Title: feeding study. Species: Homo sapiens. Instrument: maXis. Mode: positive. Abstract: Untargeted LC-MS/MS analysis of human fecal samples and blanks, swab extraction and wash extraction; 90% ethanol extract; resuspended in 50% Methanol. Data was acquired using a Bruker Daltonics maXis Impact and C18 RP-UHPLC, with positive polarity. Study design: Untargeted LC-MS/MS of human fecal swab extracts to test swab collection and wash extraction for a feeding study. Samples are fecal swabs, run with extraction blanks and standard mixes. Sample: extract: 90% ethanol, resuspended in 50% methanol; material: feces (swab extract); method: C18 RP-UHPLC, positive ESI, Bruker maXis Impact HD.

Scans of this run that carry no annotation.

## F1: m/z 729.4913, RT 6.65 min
131.070 [100]
181.083 [26]
117.090 [25]
211.093 [22]
209.075 [21]
177.110 [18]
223.090 [17]
89.058 [17]
237.109 [17]
727.372 [16]
123.040 [16]
329.154 [16]
295.226 [16]
123.080 [16]
197.078 [16]
727.402 [15]
301.149 [15]
144.075 [14]
311.144 [12]
341.157 [12]
325.159 [12]
413.171 [12]
369.180 [12]
415.187 [11]
483.258 [11]
295.119 [11]
295.150 [11]
267.117 [11]
111.079 [11]
337.102 [10]
339.248 [10]
166.090 [10]
253.105 [10]
169.085 [9]
180.109 [9]
97.065 [9]

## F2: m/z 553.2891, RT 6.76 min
142.938 [100]
133.085 [13]
137.055 [12]
123.039 [11]
179.066 [11]
237.109 [11]
97.065 [9]
181.082 [9]
209.078 [9]
255.119 [9]
163.070 [8]
193.081 [8]
553.292 [8]
249.107 [7]
251.122 [7]
197.078 [7]
89.060 [7]
211.095 [6]
139.074 [6]
207.100 [6]
295.148 [6]
551.316 [6]
179.103 [6]
271.117 [5]
109.063 [5]
281.131 [5]
309.161 [5]
295.113 [5]
165.087 [5]
113.060 [5]
323.146 [5]
253.104 [5]
265.103 [5]
551.264 [5]
252.131 [5]
177.089 [4]

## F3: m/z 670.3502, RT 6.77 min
583.293 [100]
177.947 [49]
547.272 [46]
154.931 [45]
136.921 [42]
195.957 [42]
213.967 [33]
584.296 [31]
565.283 [26]
172.941 [24]
123.041 [19]
190.950 [16]
133.085 [15]
566.283 [13]
548.272 [13]
137.059 [12]
181.081 [11]
237.109 [11]
223.091 [10]
393.348 [10]
624.314 [9]
175.144 [9]
209.075 [9]
177.109 [9]
124.080 [8]
195.098 [8]
89.059 [7]
267.118 [7]
189.162 [7]
353.159 [7]
341.153 [7]
295.150 [7]
166.089 [6]
197.076 [6]
309.130 [6]
585.292 [6]

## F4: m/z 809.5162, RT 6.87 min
809.516 [100]
737.498 [5]
209.076 [4]
211.092 [3]
177.111 [3]
807.402 [2]
255.116 [2]
197.078 [2]
131.068 [2]
181.082 [2]
123.041 [2]
123.081 [2]
253.138 [2]
251.125 [2]
137.057 [2]
89.059 [2]
157.017 [2]
237.110 [2]
379.179 [2]
179.103 [2]
207.096 [2]
329.152 [2]
267.121 [2]
738.504 [2]
271.117 [1]
325.160 [1]
132.073 [1]
223.089 [1]
351.176 [1]
806.479 [1]
133.084 [1]
806.440 [1]
193.078 [1]
367.170 [1]
169.083 [1]
403.194 [1]

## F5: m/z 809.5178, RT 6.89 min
809.518 [100]
737.491 [4]
131.069 [3]
738.497 [2]
209.078 [2]
123.041 [2]
133.085 [2]
137.056 [2]
181.083 [2]
123.078 [2]
279.120 [2]
267.117 [1]
179.069 [1]
197.073 [1]
89.059 [1]
251.124 [1]
397.178 [1]
211.090 [1]
385.185 [1]
179.109 [1]
415.192 [1]
157.088 [1]
403.193 [1]
293.110 [1]
461.231 [1]
195.096 [1]
807.400 [1]
351.174 [1]
237.112 [1]
221.113 [1]
255.119 [1]
175.028 [1]
345.132 [1]
159.113 [1]
97.066 [1]
339.136 [1]

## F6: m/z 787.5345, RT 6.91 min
131.069 [100]
123.040 [21]
137.057 [21]
193.083 [18]
197.079 [16]
123.080 [13]
267.119 [12]
181.082 [12]
785.437 [11]
117.090 [10]
133.084 [10]
237.110 [10]
255.118 [10]
195.096 [10]
295.147 [10]
177.110 [9]
223.093 [9]
329.155 [9]
103.074 [9]
411.198 [9]
253.135 [9]
313.272 [9]
311.142 [8]
235.124 [8]
166.094 [8]
189.113 [8]
211.091 [7]
300.194 [7]
353.150 [7]
207.101 [7]
385.174 [7]
413.178 [7]
397.178 [7]
415.190 [7]
99.043 [6]
179.106 [6]

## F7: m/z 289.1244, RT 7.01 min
289.124 [100]
123.083 [19]
287.111 [12]
121.102 [11]
169.086 [11]
119.084 [10]
167.106 [9]
101.059 [8]
109.066 [8]
139.005 [7]
163.074 [7]
243.119 [7]
111.081 [7]
137.094 [5]

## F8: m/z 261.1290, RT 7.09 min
261.128 [100]
259.111 [28]
123.079 [16]
95.086 [9]
109.064 [9]
93.070 [7]
137.095 [7]
139.006 [6]
105.069 [6]
119.082 [6]
157.013 [6]
121.104 [5]
116.062 [5]
79.053 [5]

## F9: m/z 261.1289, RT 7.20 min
261.129 [100]
109.064 [22]
259.115 [17]
95.085 [12]
139.004 [10]
93.073 [7]
137.098 [7]
124.086 [7]
81.069 [6]
103.055 [6]
121.065 [6]
121.100 [5]
109.101 [5]

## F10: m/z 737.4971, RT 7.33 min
737.497 [100]
123.042 [3]
181.082 [2]
209.077 [2]
137.060 [2]
197.077 [2]
89.059 [2]
195.097 [2]
283.116 [2]
255.119 [2]
133.086 [1]
223.092 [1]
123.079 [1]
365.140 [1]
211.094 [1]
397.178 [1]
735.390 [1]
307.149 [1]
337.204 [1]
237.107 [1]
249.107 [1]
734.433 [1]
137.097 [1]
235.136 [1]
311.147 [1]
341.161 [1]
415.187 [1]
193.083 [1]
169.085 [1]
403.189 [1]
139.076 [1]
295.149 [1]
425.208 [1]
239.087 [1]
168.110 [1]
383.195 [1]

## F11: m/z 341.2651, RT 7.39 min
341.265 [100]
105.033 [12]
163.076 [9]
209.078 [7]
137.095 [4]
123.081 [3]
111.081 [3]
183.062 [2]
121.100 [2]
339.143 [2]
121.063 [2]
97.066 [2]
181.083 [2]
123.043 [2]
99.043 [2]
164.076 [2]
139.006 [1]
109.101 [1]
165.053 [1]
153.052 [1]
165.087 [1]
139.075 [1]
235.131 [1]
175.111 [1]
221.120 [1]
207.098 [1]
157.016 [1]
187.108 [1]
83.084 [1]
205.048 [1]
173.130 [1]
149.021 [1]
189.090 [1]
151.108 [1]
203.058 [1]
184.066 [1]

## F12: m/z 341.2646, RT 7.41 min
341.265 [100]
105.033 [11]
163.075 [8]
209.076 [4]
97.064 [4]
95.085 [3]
121.101 [3]
137.096 [3]
123.117 [3]
139.007 [3]
123.081 [3]
123.041 [2]
165.089 [2]
197.077 [2]
181.081 [2]
223.090 [2]
183.062 [2]
109.064 [2]
124.087 [2]
179.102 [2]
193.083 [2]
195.101 [2]
81.069 [1]
175.030 [1]
107.085 [1]
339.178 [1]
137.129 [1]
121.061 [1]
97.103 [1]
251.129 [1]
151.112 [1]
165.047 [1]
135.079 [1]
163.106 [1]
151.077 [1]
77.041 [1]

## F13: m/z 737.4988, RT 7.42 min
737.499 [100]
197.079 [4]
123.042 [3]
133.085 [3]
209.079 [2]
89.059 [2]
179.067 [2]
735.371 [2]
255.120 [2]
181.083 [2]
421.173 [2]
135.079 [2]
223.092 [1]
323.146 [1]
277.142 [1]
327.141 [1]
144.077 [1]
309.168 [1]
325.168 [1]
345.152 [1]
295.116 [1]
137.057 [1]
211.091 [1]
235.132 [1]
403.194 [1]
123.080 [1]
237.106 [1]
329.157 [1]
461.226 [1]
267.114 [1]
311.148 [1]
166.091 [1]
735.465 [1]
291.231 [1]
247.205 [1]
363.183 [1]

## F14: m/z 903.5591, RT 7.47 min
903.561 [100]
131.072 [4]
133.085 [3]
123.040 [2]
209.077 [2]
181.084 [2]
901.478 [2]
137.057 [2]
253.105 [2]
292.232 [2]
197.081 [2]
195.098 [1]
237.108 [1]
900.616 [1]
267.119 [1]
139.079 [1]
471.220 [1]
357.149 [1]
295.144 [1]
899.610 [1]
267.083 [1]
285.132 [1]
291.235 [1]
443.229 [1]
283.120 [1]
341.159 [1]
277.135 [1]
223.100 [1]
613.348 [1]
311.139 [1]
189.114 [1]
253.138 [1]
193.086 [1]
469.255 [1]
353.190 [1]
381.189 [1]

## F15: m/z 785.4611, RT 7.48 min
785.461 [100]
782.526 [9]
781.528 [5]
783.529 [4]
123.041 [2]
209.075 [2]
197.076 [1]
195.099 [1]
237.108 [1]
103.038 [1]
782.990 [1]
137.057 [1]
727.460 [1]
783.404 [1]
123.081 [1]
133.088 [1]
181.082 [1]
253.103 [1]
193.083 [1]
121.101 [1]
441.205 [1]
223.093 [1]
295.148 [1]
255.117 [1]
139.076 [1]
413.373 [1]
211.094 [1]
165.051 [1]
443.223 [1]
163.075 [1]
267.121 [1]
283.113 [1]
311.150 [1]
238.077 [1]
183.061 [1]
121.063 [1]

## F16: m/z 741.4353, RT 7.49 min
741.435 [100]
738.499 [6]
739.504 [1]
683.431 [1]
737.495 [1]
181.083 [1]
133.085 [1]
684.440 [1]
197.077 [1]
251.127 [1]
237.110 [1]

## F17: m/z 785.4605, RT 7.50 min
785.461 [100]
782.519 [4]
783.527 [1]
781.522 [1]
782.998 [1]
103.039 [1]
133.085 [1]
137.059 [1]
123.041 [1]
197.078 [1]
209.076 [1]
237.111 [1]
329.153 [1]
323.146 [1]
727.454 [1]
247.206 [1]

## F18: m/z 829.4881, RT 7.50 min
829.488 [100]
826.545 [4]
825.547 [2]
827.546 [1]
123.040 [1]
255.119 [1]
123.080 [1]
197.079 [1]
133.087 [1]
827.023 [1]
181.082 [1]
771.475 [1]
137.056 [1]
267.119 [1]
209.077 [1]
351.176 [1]
291.233 [1]
295.149 [1]
369.184 [1]
371.163 [1]
827.411 [1]
237.107 [1]
169.047 [1]
292.238 [1]
239.092 [1]
121.100 [1]
179.067 [1]
325.120 [1]
247.206 [1]

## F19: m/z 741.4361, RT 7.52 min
741.436 [100]
738.501 [2]
683.434 [2]
103.040 [1]
739.503 [1]

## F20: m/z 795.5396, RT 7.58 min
795.541 [100]
133.086 [2]
211.094 [1]
237.108 [1]
793.526 [1]
123.082 [1]
137.058 [1]
123.040 [1]
209.078 [1]
255.123 [1]
793.390 [1]
223.093 [1]
265.105 [1]
197.080 [1]
403.195 [1]
499.331 [1]
393.188 [1]

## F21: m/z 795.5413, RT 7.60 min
795.540 [100]
123.042 [1]
133.085 [1]
197.075 [1]
89.060 [1]
329.155 [1]

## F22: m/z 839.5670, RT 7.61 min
839.566 [100]
133.086 [1]
89.060 [1]
123.042 [1]
836.617 [1]
123.079 [1]
137.057 [1]
177.111 [1]
181.081 [1]
837.443 [1]
835.616 [1]
253.104 [1]
237.112 [1]
209.075 [1]

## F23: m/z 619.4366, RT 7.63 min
619.437 [100]
540.006 [3]
477.986 [1]
558.021 [1]
393.970 [1]
455.987 [1]

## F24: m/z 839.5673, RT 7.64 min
839.567 [100]
133.086 [1]
89.060 [1]
137.057 [1]
255.120 [1]
836.615 [1]
195.100 [1]
837.549 [1]
837.439 [1]
123.040 [1]

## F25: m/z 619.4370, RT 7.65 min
619.437 [100]
540.003 [2]
477.985 [1]
558.015 [1]
393.970 [1]
475.993 [1]

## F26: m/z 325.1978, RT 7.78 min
325.198 [100]
123.081 [11]
109.101 [9]
123.043 [6]
323.179 [6]
121.099 [6]
269.140 [5]
193.081 [4]
165.089 [4]
97.065 [4]
161.134 [4]
139.008 [4]
175.028 [4]
137.061 [4]
107.087 [4]
197.077 [4]
139.076 [3]
266.109 [3]
169.085 [3]
119.084 [3]
265.106 [3]
153.022 [3]
255.122 [3]
135.116 [3]
93.069 [3]
219.107 [3]
147.085 [3]
139.116 [3]
109.064 [3]
171.032 [3]
105.070 [3]
209.070 [3]
187.110 [3]
191.145 [3]
125.095 [3]
181.084 [3]

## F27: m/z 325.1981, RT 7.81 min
325.198 [100]
123.080 [11]
269.136 [7]
323.142 [6]
111.081 [5]
123.042 [5]
95.086 [5]
193.082 [4]
237.111 [4]
167.105 [3]
209.080 [3]
195.102 [3]
139.074 [3]
121.102 [3]
109.102 [3]
163.110 [2]
183.062 [2]
267.154 [2]
137.058 [2]
121.062 [2]
235.133 [2]
107.084 [2]
147.116 [2]
265.105 [2]
139.005 [2]
179.069 [2]
91.057 [2]
201.165 [2]
95.053 [2]
149.133 [2]
165.088 [2]
205.198 [2]
109.065 [2]
139.114 [2]
137.095 [2]

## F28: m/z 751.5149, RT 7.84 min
751.515 [100]
357.278 [35]
445.230 [12]
358.280 [9]
446.233 [5]
339.267 [3]
263.199 [2]
123.041 [2]
149.132 [2]
215.180 [2]
275.201 [2]
209.078 [2]
161.133 [2]
261.189 [2]
133.086 [2]
340.272 [2]
223.094 [2]
255.120 [2]
177.109 [1]
137.058 [1]
195.138 [1]
181.085 [1]
211.092 [1]
97.064 [1]
197.079 [1]
221.116 [1]
359.286 [1]
251.129 [1]
447.245 [1]
748.428 [1]
415.189 [1]
189.163 [1]
329.159 [1]
179.065 [1]
219.173 [1]
237.109 [1]

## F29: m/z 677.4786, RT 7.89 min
677.480 [100]
133.086 [3]
123.043 [3]
137.058 [2]
209.080 [2]
123.081 [2]
253.104 [2]
329.156 [2]
211.095 [2]
265.141 [2]
89.060 [2]
195.101 [2]
341.154 [2]
267.122 [1]
125.057 [1]
237.113 [1]
271.117 [1]
675.304 [1]
675.401 [1]
97.064 [1]
283.115 [1]
193.083 [1]
111.081 [1]
415.192 [1]
197.078 [1]
179.071 [1]
144.075 [1]
387.196 [1]
125.098 [1]
437.218 [1]
675.450 [1]
251.127 [1]
675.355 [1]
151.073 [1]
153.092 [1]
385.187 [1]

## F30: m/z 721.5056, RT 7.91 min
721.506 [100]
123.042 [4]
209.078 [4]
255.118 [3]
719.482 [3]
197.077 [3]
131.072 [3]
137.057 [3]
403.194 [2]
415.195 [2]
195.097 [2]
211.095 [2]
329.156 [2]
719.378 [2]
237.108 [2]
686.435 [2]
341.156 [2]
181.084 [2]
309.167 [2]
253.105 [2]
269.132 [2]
369.187 [2]
223.094 [2]
89.060 [2]
355.282 [1]
239.126 [1]
121.062 [1]
177.090 [1]
293.134 [1]
139.075 [1]
351.180 [1]
446.237 [1]
309.128 [1]
177.118 [1]
115.077 [1]
193.085 [1]

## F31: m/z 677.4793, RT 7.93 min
677.479 [100]
131.070 [3]
137.057 [3]
133.087 [3]
209.078 [2]
123.040 [2]
197.077 [2]
642.406 [2]
181.083 [2]
341.158 [2]
329.157 [2]
139.076 [2]
123.079 [1]
195.101 [1]
117.092 [1]
89.059 [1]
385.183 [1]
255.115 [1]
675.457 [1]
345.145 [1]
263.126 [1]
283.113 [1]
138.064 [1]
177.115 [1]
277.176 [1]
675.349 [1]
223.094 [1]
157.087 [1]
357.154 [1]
642.909 [1]
166.088 [1]
239.125 [1]
193.082 [1]
139.007 [1]
267.118 [1]
124.081 [1]

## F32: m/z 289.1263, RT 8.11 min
289.126 [100]
123.080 [23]
97.066 [22]
137.096 [15]
157.018 [12]
93.070 [10]
121.101 [9]
109.065 [8]
137.058 [7]
287.111 [7]
109.100 [6]
113.060 [6]
151.111 [5]
173.099 [5]
155.073 [5]
159.042 [5]
95.085 [5]

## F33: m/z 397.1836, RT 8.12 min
209.077 [100]
121.102 [79]
123.041 [76]
307.153 [58]
137.058 [57]
395.202 [49]
139.075 [49]
123.080 [45]
137.096 [44]
223.096 [43]
265.108 [41]
397.185 [41]
95.085 [41]
109.068 [41]
207.097 [36]
179.110 [35]
281.136 [34]
251.090 [34]
121.066 [33]
395.246 [33]
115.075 [31]
205.082 [31]
211.095 [30]
109.100 [30]
125.060 [29]
149.098 [29]
193.091 [29]
267.127 [29]
181.086 [27]
183.062 [27]
163.119 [26]
113.060 [26]
177.090 [26]
151.148 [25]
175.148 [25]
323.142 [25]

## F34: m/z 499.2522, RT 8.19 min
237.110 [100]
123.042 [86]
197.079 [83]
179.104 [73]
209.079 [67]
123.081 [65]
497.270 [65]
499.255 [61]
137.097 [60]
113.061 [57]
255.121 [55]
155.011 [53]
181.083 [53]
311.148 [53]
223.097 [52]
295.153 [51]
195.099 [50]
125.059 [48]
221.116 [46]
253.140 [44]
251.130 [44]
239.085 [42]
497.327 [39]
497.233 [37]
207.103 [37]
179.068 [37]
139.113 [35]
193.086 [35]
267.121 [35]
137.058 [34]
99.045 [34]
293.136 [34]
111.081 [34]
133.081 [34]
191.105 [34]
367.175 [33]

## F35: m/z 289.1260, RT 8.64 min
289.125 [100]
123.081 [16]
97.065 [15]
121.102 [12]
109.064 [9]
119.085 [9]
81.073 [8]
287.108 [8]
149.096 [7]
109.099 [6]
135.079 [5]
139.111 [5]
151.112 [5]
67.055 [5]
233.084 [5]
179.105 [5]
149.135 [5]
165.093 [4]

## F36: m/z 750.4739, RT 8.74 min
750.471 [100]
123.042 [11]
131.069 [9]
255.121 [8]
137.057 [8]
197.075 [8]
714.466 [8]
237.108 [7]
311.143 [6]
223.093 [6]
211.094 [6]
209.079 [6]
181.082 [6]
253.105 [6]
403.189 [5]
117.092 [5]
329.152 [5]
295.153 [5]
415.191 [5]
714.964 [5]
387.196 [4]
195.100 [4]
747.445 [4]
123.081 [4]
125.022 [4]
267.123 [4]
747.359 [4]
177.087 [4]
115.074 [4]
277.141 [4]
153.055 [4]
221.115 [4]
97.065 [4]
715.464 [3]
179.067 [3]
235.130 [3]

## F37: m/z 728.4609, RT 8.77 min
728.457 [100]
209.077 [17]
195.098 [15]
197.079 [15]
123.041 [14]
137.058 [13]
255.121 [13]
329.153 [12]
251.124 [11]
211.095 [11]
181.084 [10]
267.121 [10]
223.095 [10]
425.212 [10]
385.182 [9]
295.148 [9]
123.080 [9]
341.160 [9]
207.100 [8]
381.191 [8]
179.067 [8]
337.161 [8]
177.110 [8]
397.181 [8]
369.188 [7]
403.194 [7]
97.065 [7]
692.447 [7]
193.084 [7]
692.954 [7]
183.061 [7]
235.128 [7]
353.153 [6]
367.173 [6]
725.367 [6]
415.189 [6]

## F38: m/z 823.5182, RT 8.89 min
823.516 [100]
197.078 [13]
820.464 [12]
131.069 [11]
123.041 [11]
255.118 [9]
820.211 [8]
209.078 [8]
223.094 [8]
195.099 [7]
181.083 [7]
403.194 [7]
821.446 [7]
295.154 [7]
137.058 [6]
329.161 [6]
387.196 [6]
820.717 [6]
123.082 [6]
820.573 [6]
251.124 [6]
267.121 [6]
237.108 [5]
211.092 [5]
787.500 [5]
415.194 [5]
179.068 [5]
221.113 [5]
309.167 [5]
253.103 [5]
461.235 [5]
397.179 [4]
788.510 [4]
117.092 [4]
97.065 [4]
269.139 [4]

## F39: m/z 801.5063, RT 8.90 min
801.504 [100]
123.040 [16]
209.077 [12]
137.058 [11]
131.071 [11]
197.076 [9]
799.578 [8]
221.115 [7]
181.083 [7]
385.184 [7]
441.203 [7]
255.119 [6]
267.121 [6]
765.494 [6]
237.109 [6]
195.096 [6]
99.081 [6]
369.186 [6]
415.190 [6]
295.150 [5]
123.079 [5]
387.194 [5]
423.200 [5]
251.125 [5]
179.066 [5]
253.107 [5]
381.185 [5]
311.146 [5]
239.123 [5]
269.132 [5]
499.248 [5]
425.210 [4]
443.224 [4]
165.051 [4]
283.114 [4]
383.161 [4]

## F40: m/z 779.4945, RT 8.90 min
779.490 [100]
123.041 [11]
131.069 [9]
181.084 [9]
197.079 [9]
137.057 [9]
195.099 [8]
193.084 [7]
255.120 [7]
743.978 [6]
115.075 [6]
403.189 [5]
443.225 [5]
743.486 [5]
223.092 [5]
269.135 [5]
283.113 [4]
325.166 [4]
777.400 [4]
385.184 [4]
209.077 [4]
253.105 [4]
295.148 [4]
311.142 [4]
99.080 [4]
341.156 [4]
776.438 [4]
157.122 [4]
237.110 [4]
415.188 [4]
121.102 [4]
207.097 [3]
277.144 [3]
251.122 [3]
381.185 [3]
309.122 [3]
